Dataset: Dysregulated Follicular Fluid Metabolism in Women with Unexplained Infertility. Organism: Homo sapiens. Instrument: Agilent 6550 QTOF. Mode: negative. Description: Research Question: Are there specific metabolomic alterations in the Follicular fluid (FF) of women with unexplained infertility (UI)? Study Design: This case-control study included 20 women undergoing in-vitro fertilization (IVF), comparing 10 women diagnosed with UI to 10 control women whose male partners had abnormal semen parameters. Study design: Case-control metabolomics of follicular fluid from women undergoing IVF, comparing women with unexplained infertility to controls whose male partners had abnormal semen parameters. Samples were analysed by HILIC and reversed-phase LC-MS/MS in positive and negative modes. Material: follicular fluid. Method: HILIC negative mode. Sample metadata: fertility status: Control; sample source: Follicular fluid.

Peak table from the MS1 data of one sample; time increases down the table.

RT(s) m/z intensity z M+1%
121 600.3802 5.9e3 - -
121 726.5306 5.1e3 - -
121 333.1104 4.0e3 - -
121 859.6645 3.4e3 - -
121 479.3970 3.2e3 - -
121 611.4308 3.1e3 - -
121 698.4997 2.8e3 1 49
121 714.4973 2.7e3 - -
121 719.5228 2.1e3 - -
125 593.4705 1.4e5 1 34
125 501.3878 6.3e4 1 32
125 521.4137 5.2e4 1 31
125 517.3827 4.7e4 1 33
125 473.3566 3.7e4 1 33
125 591.4545 3.6e4 1 34
125 449.3564 3.1e4 1 28
125 519.3973 2.6e4 1 30
125 447.3409 2.6e4 1 30
125 766.5377 2.3e4 - -
125 545.4132 2.1e4 1 33
125 431.3100 2.1e4 1 28
125 475.3711 2.1e4 1 27
125 493.3819 2.1e4 1 29
125 551.4595 1.7e4 1 33
125 547.4282 1.6e4 1 33
125 425.3567 1.4e4 1 24
125 669.4488 1.1e4 - -
125 477.3863 1.0e4 1 29
125 589.4387 8.7e3 - -
125 567.4532 8.4e3 - -
125 571.4294 7.9e3 1 44
125 565.4373 5.9e3 - -
125 423.3404 4.8e3 - -
125 697.4790 3.4e3 - -
125 439.3352 3.4e3 - -
125 499.3704 3.4e3 - -
125 587.4246 2.7e3 - -
125 353.1967 2.3e3 - -
125 609.4587 2.1e3 - -
128 844.5528 1.2e5 1 47
